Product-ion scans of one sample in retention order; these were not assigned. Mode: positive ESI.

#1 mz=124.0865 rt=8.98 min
(124.0865, 100)
(123.0892, 14)
(123.9630, 5)
(124.0271, 2)

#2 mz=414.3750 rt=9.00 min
(414.3760, 100)
(290.2460, 16)
(83.0864, 14)
(135.1128, 11)
(275.2353, 11)
(84.0870, 9)
(93.0661, 9)
(151.1491, 9)
(108.0792, 8)
(119.0574, 8)
(161.1332, 8)
(81.0686, 7)
(307.1985, 6)
(396.3657, 5)
(412.1136, 5)

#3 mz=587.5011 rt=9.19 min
(587.5049, 100)
(584.5023, 12)
(585.5076, 11)
(438.2174, 2)
(119.0842, 2)
(292.2731, 2)
(282.1111, 2)
(585.2852, 2)
(96.0901, 2)
(299.1476, 2)
(476.5403, 2)
(217.1985, 2)
(328.2519, 1)
(271.2349, 1)
(463.3678, 1)
(511.1447, 1)
(182.0835, 1)
(529.2447, 1)
(583.4728, 1)
(97.0631, 1)
(301.1834, 1)
(352.2525, 1)
(584.8783, 1)
(376.1194, 1)
(517.1819, 1)
(265.3017, 1)
(305.2432, 1)
(336.1809, 1)

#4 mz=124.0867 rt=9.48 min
(124.0868, 100)
(123.0915, 12)
(124.0364, 6)
(123.9643, 4)

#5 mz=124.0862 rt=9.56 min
(124.0866, 100)
(83.0624, 8)

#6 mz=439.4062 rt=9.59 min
(439.4052, 100)
(311.2505, 10)
(312.2531, 7)
(285.2417, 5)
(319.1473, 3)
(367.3497, 3)
(179.1089, 3)
(313.2625, 3)
(437.4985, 3)
(251.1242, 3)
(175.0219, 2)
(216.1771, 2)
(231.1814, 2)
(267.1215, 2)
(327.2552, 2)
(382.3425, 2)
(122.0868, 2)
(437.4404, 2)
(411.3718, 2)
(308.1566, 1)

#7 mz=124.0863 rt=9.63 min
(124.0871, 100)
(107.0613, 6)

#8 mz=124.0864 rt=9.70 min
(124.0870, 100)
(97.0776, 3)

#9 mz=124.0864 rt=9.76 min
(124.0862, 100)
(83.0633, 5)

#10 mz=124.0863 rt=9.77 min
(124.0862, 100)
(83.0607, 4)

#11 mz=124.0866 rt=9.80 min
(124.0863, 100)
(123.0892, 11)
(124.0362, 7)
(123.9642, 5)
(123.9080, 2)

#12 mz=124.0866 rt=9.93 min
(124.0861, 100)
(83.0572, 3)

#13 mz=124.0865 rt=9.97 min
(124.0870, 100)
(83.0596, 7)

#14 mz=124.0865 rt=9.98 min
(124.0862, 100)
(83.0611, 8)

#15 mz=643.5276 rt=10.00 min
(643.5266, 100)
(158.9601, 6)
(340.2938, 5)
(332.0888, 4)
(195.9703, 4)
(124.0864, 4)
(135.1158, 4)
(640.2807, 4)
(641.6274, 4)
(358.2753, 3)
(641.4567, 3)
(355.1836, 3)
(427.1360, 2)

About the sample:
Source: Homo sapiens
MS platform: maXis
Material: feces
Clinical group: healthy
Extract: methanol-water (1:1)
Method: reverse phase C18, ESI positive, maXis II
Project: twin study
Keywords: fecal, NAFLD, twins
Accession: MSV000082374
